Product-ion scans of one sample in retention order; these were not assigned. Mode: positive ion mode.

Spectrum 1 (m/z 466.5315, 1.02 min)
strong (>30%): 466.535
medium (5-30%): 464.737 464.380 464.221 464.180 463.373 463.295 460.187 432.261 431.133 426.159 425.175 416.892 415.946 414.218 399.034 375.235 372.112 368.145 358.950 323.334 323.222 317.210 316.204 303.252 277.193 270.804 222.915 218.176 155.097 143.110 127.036

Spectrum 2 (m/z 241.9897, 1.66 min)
strong (>30%): 180.985 162.973
medium (5-30%): 226.084 225.914 217.011 212.106 209.103 203.056 202.929 198.996 198.907 196.119 185.167 175.033 168.958 165.162 165.083 164.972 164.108 163.974 163.950 151.028 150.953 134.960 133.081 130.005

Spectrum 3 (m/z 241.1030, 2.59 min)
strong (>30%): 241.106
medium (5-30%): 183.067 180.985 164.967 162.974
weak (<5%): 239.089 237.249 233.984 231.968 216.027 210.899 203.996 201.079 194.962 193.119 182.991 181.956 180.069 177.049 163.975 152.057 149.134 148.133 137.067 128.079 122.036 117.072 113.980

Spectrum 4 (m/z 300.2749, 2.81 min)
strong (>30%): 300.276
medium (5-30%): 298.136 277.060 254.049 233.066 223.058 219.122 218.079 209.143 209.088 198.102 190.045 189.042 180.995 165.037 162.973 140.142
weak (<5%): 290.063 285.923 284.099 271.076 265.145 264.227 263.726 259.054 241.107 236.162 222.078 221.231 221.083 219.002 213.022 139.005 133.085 129.023 114.060

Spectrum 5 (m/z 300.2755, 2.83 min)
strong (>30%): 300.279
medium (5-30%): 280.112 279.247 264.237 243.030 241.101 239.107 238.111 238.089 233.071 227.063 222.232 219.123 215.056 214.057 213.010 212.022 211.065 207.099 200.084 189.029 187.112 187.013 184.988 183.145 176.029 153.126 149.059 147.039 140.140 140.042 134.093 133.085 129.025 116.079 99.084

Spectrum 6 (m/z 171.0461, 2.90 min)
strong (>30%): 171.047 147.048
medium (5-30%): 166.021 162.017 161.012 157.051 156.053 154.085 149.040 144.011 143.003 142.038 141.974 138.045 135.030 133.031 132.000 130.008 129.036 125.062 124.991 124.028 121.001 116.013 115.026 111.046 108.057 107.086 107.045 107.028 102.864 97.993 91.051

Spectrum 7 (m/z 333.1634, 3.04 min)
strong (>30%): 255.119
medium (5-30%): 333.166 331.148 313.179 305.064 290.121 287.736 275.061 256.119 245.016 226.090 221.131 219.076 218.105 218.041 217.110 204.995 196.142 195.131 183.078 181.123 173.077 173.058 168.997 161.049 158.077 151.072 149.137 143.084 141.087 140.943 139.073 131.101 128.063 118.088 114.965

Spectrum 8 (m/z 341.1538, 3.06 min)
strong (>30%): 341.157
medium (5-30%): 339.191 269.143 241.106 237.109
weak (<5%): 337.273 311.154 304.175 299.085 298.036 291.196 282.020 278.115 271.030 267.130 262.148 261.106 259.135 245.120 239.079 237.136 227.129 227.099 219.120 207.139 206.902 205.063 199.030 198.955 196.016 181.091 177.099 161.099 132.009 127.016 105.071

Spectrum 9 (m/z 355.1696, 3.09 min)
strong (>30%): 355.174
medium (5-30%): 339.176 317.213 312.180 309.360 301.219 286.055 283.161 283.104 282.138 281.076 269.141 261.962 253.073 241.111 231.087 224.096 223.098 221.107 198.988 197.132 195.101 188.106 181.118 179.088 172.081 170.108 161.096 155.068 151.112 150.071 149.054 143.086 129.056 113.058 108.052

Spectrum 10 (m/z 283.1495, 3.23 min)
strong (>30%): 283.152
medium (5-30%): 267.195 257.224 252.156 223.131 221.071 206.081 204.109 203.104 165.129 153.052 149.142 141.051 139.076 137.074 123.114 114.968 113.062 111.009
weak (<5%): 281.170 265.270 263.142 251.136 249.179 247.179 238.115 222.120 205.121 205.069 201.051 173.022 172.016 171.033 167.006 135.125 106.071

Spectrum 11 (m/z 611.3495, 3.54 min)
strong (>30%): 318.175 317.172
medium (5-30%): 607.787 578.167 573.397 568.690 537.146 524.166 516.116 494.320 491.515 473.046 455.126 443.914 386.046 369.187 329.098 320.243 319.895 317.944 315.193 314.173 301.150 265.138 243.055 242.107 241.095 232.068 227.049 188.114 165.055 147.062 146.103 146.029
weak (<5%): 505.070 419.982

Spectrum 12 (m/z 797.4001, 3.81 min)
strong (>30%): 437.193 383.203
medium (5-30%): 511.502 453.167 439.197 438.192 385.210 384.206 382.010 290.877 288.922 281.172 279.155 277.130 265.142 261.154 255.118 226.948 153.057
weak (<5%): 793.407 721.020 699.076 636.921 569.421 518.156 413.264 407.239 402.100 383.154 382.169 327.732 286.977 273.913 241.102 229.110 226.102

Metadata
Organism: Cyanobacteria
Acquired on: maXis
Preparation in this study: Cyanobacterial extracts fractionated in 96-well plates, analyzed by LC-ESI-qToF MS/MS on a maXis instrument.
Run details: method: LC-ESI-qToF MS/MS, maXis
Study: Cyanobacteria
